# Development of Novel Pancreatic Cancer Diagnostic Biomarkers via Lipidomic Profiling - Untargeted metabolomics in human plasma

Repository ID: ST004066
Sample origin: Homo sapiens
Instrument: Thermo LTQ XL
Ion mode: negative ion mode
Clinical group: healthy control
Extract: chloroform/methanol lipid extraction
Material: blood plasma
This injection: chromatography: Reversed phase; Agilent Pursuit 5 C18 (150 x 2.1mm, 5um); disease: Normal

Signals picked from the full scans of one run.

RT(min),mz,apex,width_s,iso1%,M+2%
5.97,372.3,2.3e5,5,-,-
5.97,139.0,7.6e4,51,-,-
5.97,374.3,7.6e4,2,-,-
5.97,285.2,6.8e4,36,-,-
5.97,313.3,6.3e4,36,-,-
5.97,299.3,6.3e4,52,-,-
5.97,409.4,5.0e4,4,-,-
5.97,353.3,4.9e4,4,-,-
6.01,229.2,6.3e4,3,-,-
6.05,173.1,8.8e4,5,-,-
6.05,229.2,7.5e4,14,-,-
6.05,201.1,6.5e4,82,-,-
6.10,229.2,7.7e4,41,-,-
6.10,257.2,6.8e4,55,-,-
6.10,271.2,6.8e4,103,-,-
6.11,243.2,7.1e4,84,-,-
6.11,201.1,5.8e4,41,-,-
6.16,187.1,9.7e4,39,-,-
6.16,243.2,7.9e4,40,-,-
6.16,215.1,6.1e4,41,-,-
6.16,405.3,5.4e4,6,-,-
6.16,271.2,4.9e4,13,-,-
6.16,433.3,4.6e4,10,-,-
6.16,447.4,4.0e4,8,-,-
6.17,165.0,4.8e4,18,-,-
6.17,419.3,4.7e4,5,-,-
6.26,885.5,5.2e4,12,-,-
6.30,405.3,3.0e4,4,-,-
6.31,419.3,3.4e4,4,-,-
6.36,159.1,2.9e4,10,-,-
6.40,145.1,2.7e4,5,-,-
6.42,257.2,5.2e4,13,-,-
6.46,355.3,4.5e4,13,-,-
6.46,327.3,3.5e4,60,-,-
6.51,257.2,5.5e4,17,-,-
6.58,181.0,5.3e4,62,-,-
6.58,103.0,3.6e4,17,-,-
6.59,719.6,5.4e4,5,-,-
6.69,169.0,2.8e4,7,-,-
6.76,643.6,6.7e4,6,-,-
